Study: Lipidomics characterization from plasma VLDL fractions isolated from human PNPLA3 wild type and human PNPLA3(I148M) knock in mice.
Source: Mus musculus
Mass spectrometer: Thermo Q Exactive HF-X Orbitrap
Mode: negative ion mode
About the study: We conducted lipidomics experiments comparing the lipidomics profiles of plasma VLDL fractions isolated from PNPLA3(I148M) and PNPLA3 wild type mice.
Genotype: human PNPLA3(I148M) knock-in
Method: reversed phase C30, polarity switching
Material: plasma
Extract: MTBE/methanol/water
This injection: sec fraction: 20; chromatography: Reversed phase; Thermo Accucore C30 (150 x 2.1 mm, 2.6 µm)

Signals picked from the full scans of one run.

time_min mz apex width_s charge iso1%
9.00 236.9296 9.4e4 4 - -
9.00 249.2140 8.8e4 15 - -
9.00 330.1121 7.6e4 12 - -
9.00 658.8198 5.6e4 10 - -
9.02 201.0989 8.6e4 39 - -
9.02 359.1078 8.5e4 20 - -
9.02 514.9215 8.0e4 23 - -
9.03 346.9974 7.9e4 37 - -
9.03 552.9424 7.6e4 14 - -
9.03 219.0983 4.9e4 12 - -
9.05 224.9387 1.3e5 12 - -
9.05 586.8372 6.2e4 8 - -
9.05 415.9249 5.5e4 4 - -
9.06 343.1237 6.1e4 6 - -
9.08 253.1446 5.7e4 12 - -
9.09 250.9805 6.7e4 17 - -
9.12 248.8304 1.1e5 23 - -
9.15 372.1139 8.6e4 110 - -
9.18 219.0983 6.9e4 10 - -
9.18 403.0929 6.8e4 8 - -
9.20 249.1182 1.1e5 34 - -
9.20 262.9896 9.0e4 88 - -
9.21 249.9639 8.5e4 4 - -
9.21 231.0485 5.5e4 12 - -
9.23 466.9447 7.8e4 27 - -
9.23 212.9648 5.4e4 6 - -
9.26 294.9539 9.2e4 4 - -
9.26 299.0981 9.0e4 16 - -
9.26 399.9600 8.2e4 4 - -
9.26 245.9889 7.9e4 11 - -
9.26 208.0493 5.5e4 9 - -
9.27 224.9416 1.3e5 23 - -
9.27 582.9089 9.4e4 40 - -
9.27 311.1689 9.2e4 18 - -
9.27 514.9209 7.8e4 8 - -
9.30 616.8697 7.6e4 13 - -
9.31 353.9548 7.6e4 5 - -
9.31 362.8759 7.0e4 12 - -
9.31 458.8944 6.6e4 11 - -
9.36 367.1347 5.2e4 8 - -
9.37 250.9805 8.0e4 28 - -
9.39 658.8189 6.4e4 7 - -
9.39 602.8543 5.7e4 17 - -
9.40 249.1185 8.7e4 20 - -
9.40 237.0755 6.8e4 8 - -
9.40 212.8817 6.0e4 8 - -
9.42 242.1765 9.5e4 68 - -
9.42 372.1273 6.3e4 16 - -
9.45 224.9376 1.3e5 15 - -
9.45 652.8288 7.1e4 10 - -
9.45 317.0966 6.8e4 6 - -
9.48 500.9066 7.8e4 20 - -
9.52 248.7304 1.3e5 18 - -
9.52 554.8740 1.1e5 37 - -
9.52 472.9358 7.4e4 18 - -
9.52 414.9852 6.9e4 8 - -
9.54 642.8075 7.7e4 22 - -
9.54 582.8827 5.3e4 4 - -
9.57 838.9487 6.7e4 10 - -
9.58 353.9546 9.4e4 24 - -
9.60 224.9402 1.2e5 12 - -
9.60 552.9427 7.7e4 29 - -
9.60 359.1081 6.7e4 15 - -
9.61 514.8936 1.1e5 121 - -
9.61 726.6460 8.8e4 22 - -
9.61 300.0815 5.3e4 10 - -
9.62 208.0725 8.9e4 38 - -
9.62 403.0932 6.6e4 12 - -
9.62 514.9208 5.1e4 6 - -
9.64 610.8425 8.3e4 35 - -
9.64 311.1690 7.9e4 18 - -
9.65 248.7299 9.7e4 10 - -
9.65 249.1161 9.4e4 14 - -
9.67 362.9409 5.2e4 4 - -
9.70 616.8700 6.0e4 16 - -
9.70 287.0691 5.5e4 11 - -
9.71 652.8293 9.7e4 10 - -
9.71 484.9550 9.5e4 104 - -
9.71 384.9489 6.2e4 10 - -
9.73 304.9142 9.8e4 21 - -
9.73 590.8980 7.0e4 12 - -
9.73 458.8944 5.3e4 6 - -
9.74 838.9478 7.6e4 5 - -
9.74 267.0679 7.2e4 12 - -
9.74 230.0414 7.0e4 38 - -
9.74 638.8127 6.8e4 7 - -
9.74 372.1273 5.7e4 9 - -
9.74 486.9525 5.4e4 4 - -
9.76 582.9088 7.7e4 55 - -
9.76 247.7948 7.5e4 43 - -
9.77 658.8196 9.7e4 8 - -
9.79 224.9363 1.3e5 44 - -
9.82 249.1197 7.7e4 32 - -
9.82 209.1542 5.1e4 12 - -
9.83 248.8290 1.1e5 30 - -
9.83 582.8817 6.4e4 11 - -
9.86 301.5246 7.7e4 5 - -
9.86 735.5829 6.4e4 9 - -
9.86 556.8719 5.4e4 5 - -
9.89 224.9412 9.9e4 7 - -
9.90 472.9365 7.2e4 9 - -
9.93 372.1270 5.0e4 4 - -
9.95 299.0980 7.4e4 29 - -
9.96 244.1138 8.5e4 31 - -
9.96 346.9973 7.7e4 46 - -
9.96 640.8099 7.3e4 13 - -
9.96 219.0984 7.0e4 7 - -
9.99 688.9577 7.4e4 19 - -
9.99 230.0415 6.3e4 7 - -
10.01 325.1844 1.0e5 44 - -
10.02 249.2142 8.8e4 11 - -
10.02 616.8706 7.2e4 10 - -
10.04 249.0096 1.5e5 10 - -
10.04 652.8285 7.2e4 10 - -
10.04 280.0898 7.0e4 11 - -
10.04 840.9462 5.8e4 7 - -
10.05 458.8945 7.2e4 20 - -
10.08 248.9367 1.7e5 11 - -
10.08 762.6025 6.1e4 9 - -
10.10 224.9406 1.1e5 7 - -
10.10 403.0935 7.5e4 10 - -
10.10 237.0756 7.0e4 21 - -
10.10 376.0682 5.7e4 20 - -
10.11 248.9494 1.9e5 4 - -
10.11 250.9806 9.3e4 23 - -
10.11 362.8760 8.8e4 11 - -
10.11 353.9548 6.5e4 7 - -
10.11 285.9092 6.0e4 11 - -
10.13 311.1690 6.3e4 4 - -
10.13 278.1111 5.8e4 8 - -
10.14 219.0984 7.2e4 11 - -
10.14 456.8981 6.3e4 12 - -
10.16 343.1242 9.6e4 11 - -
10.17 250.1602 9.7e4 59 - -
10.18 735.5821 9.2e4 6 - -
10.20 640.8096 6.9e4 6 - -
10.20 287.0986 5.9e4 6 - -
10.20 467.9483 5.2e4 5 - -
10.21 330.1120 8.0e4 14 - -
10.23 247.7949 9.0e4 9 - -
10.24 466.9446 9.2e4 11 - -
10.24 300.0814 5.2e4 15 - -
10.26 552.9429 7.7e4 6 - -
10.29 769.5723 1.2e5 35 - -
10.29 343.1240 7.5e4 38 - -
10.29 299.0980 6.5e4 14 - -
10.29 362.9410 5.3e4 13 - -
10.30 249.0393 1.0e5 4 - -
10.30 249.9635 8.4e4 7 - -
10.30 359.1082 8.3e4 31 - -
10.32 472.9358 7.6e4 24 - -
10.32 249.2141 6.8e4 9 - -
10.32 616.8703 6.2e4 5 - -
10.33 353.9546 7.0e4 13 - -
10.33 440.8894 5.4e4 9 - -
10.35 568.8927 1.0e5 61 - -
10.35 443.1511 5.0e4 22 - -
10.38 652.8288 9.2e4 19 - -
10.38 726.6461 8.4e4 34 - -
10.38 212.9648 7.3e4 33 - -
10.38 735.5820 7.2e4 11 - -
10.39 642.8069 7.0e4 14 - -
10.39 369.1031 5.5e4 6 - -
10.41 250.1599 7.4e4 4 - -
10.41 311.1691 6.6e4 11 - -
10.42 249.9638 7.0e4 6 - -
10.42 346.9974 6.2e4 11 - -
10.44 301.5258 7.1e4 7 - -
10.44 237.0756 5.7e4 37 - -
10.45 231.0483 4.8e4 9 - -
10.46 838.9487 9.8e4 23 - -
10.48 536.8640 8.8e4 61 - -
10.49 845.5893 1.4e5 11 1 64
10.49 540.8579 8.3e4 49 - -
10.51 249.9639 9.1e4 11 - -
10.52 249.1165 9.5e4 36 - -
10.52 311.1689 8.2e4 13 - -
10.52 267.0679 6.8e4 9 - -
10.52 200.9189 5.0e4 5 - -
10.54 208.0725 7.8e4 35 - -
10.55 362.9415 7.7e4 6 - -
10.55 294.9538 7.6e4 32 - -
10.55 367.1350 7.4e4 14 - -
10.57 507.2065 4.9e4 10 - -
10.58 303.9138 5.9e4 7 - -
10.60 745.5519 8.3e4 5 - -
10.60 253.1450 6.5e4 13 - -
10.60 500.9065 6.3e4 19 - -
10.61 602.8539 6.6e4 8 - -
10.64 248.9338 1.0e5 7 - -
10.64 552.9421 6.6e4 11 - -
10.66 550.8806 9.6e4 49 - -
10.66 249.9638 7.9e4 5 - -
10.66 362.8761 7.4e4 23 - -
10.66 492.8560 7.2e4 9 - -
10.66 249.2145 6.9e4 4 - -
10.66 403.0930 5.5e4 7 - -
10.67 838.9472 9.7e4 11 - -
10.70 640.8107 6.7e4 9 - -
10.72 224.9345 1.3e5 10 - -
